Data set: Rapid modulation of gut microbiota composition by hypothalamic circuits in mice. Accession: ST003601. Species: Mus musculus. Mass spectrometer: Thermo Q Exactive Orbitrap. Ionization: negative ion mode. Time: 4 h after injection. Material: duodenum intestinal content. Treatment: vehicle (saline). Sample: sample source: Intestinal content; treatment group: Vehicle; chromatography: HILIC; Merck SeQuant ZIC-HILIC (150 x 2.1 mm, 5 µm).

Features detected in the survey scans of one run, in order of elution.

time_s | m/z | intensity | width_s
14 | 172.9426 | 2.6e4 | 29
18 | 129.9375 | 1.8e4 | 20
18 | 169.0631 | 1.6e4 | 20
24 | 91.0072 | 4.4e5 | 48
24 | 152.9971 | 3.7e4 | 43
24 | 130.0885 | 2.9e4 | 36
24 | 119.0363 | 2.1e4 | 36
24 | 162.0571 | 1.8e4 | 26
24 | 157.0517 | 1.7e4 | 23
28 | 112.9563 | 2.7e4 | 23
28 | 156.0320 | 1.8e4 | 26
31 | 104.9551 | 4.8e4 | 43
31 | 194.9895 | 3.0e4 | 26
31 | 164.0114 | 2.1e4 | 29
31 | 177.0424 | 2.1e4 | 23
31 | 128.9955 | 2.0e4 | 26
31 | 185.0233 | 1.8e4 | 29
31 | 178.8436 | 1.7e4 | 20
34 | 174.9650 | 2.7e4 | 29
34 | 181.9485 | 2.3e4 | 13
34 | 157.8732 | 2.1e4 | 26
34 | 313.0985 | 2.0e4 | 29
34 | 205.0373 | 1.7e4 | 36
37 | 182.9829 | 3.2e5 | 23
37 | 115.0162 | 4.4e4 | 45
37 | 90.9906 | 3.2e4 | 33
41 | 183.0007 | 1.1e5 | 33
41 | 61.9901 | 4.9e4 | 26
41 | 84.0208 | 2.4e4 | 33
41 | 176.8442 | 2.4e4 | 20
41 | 150.0320 | 2.3e4 | 29
41 | 127.0526 | 2.1e4 | 33
44 | 132.9931 | 6.9e5 | 36
44 | 182.9983 | 2.7e5 | 46
44 | 229.0065 | 1.8e5 | 39
44 | 183.0053 | 1.1e5 | 36
44 | 146.0293 | 3.2e4 | 46
44 | 180.9245 | 2.3e4 | 26
44 | 169.0153 | 1.9e4 | 23
47 | 405.1955 | 1.6e5 | 10
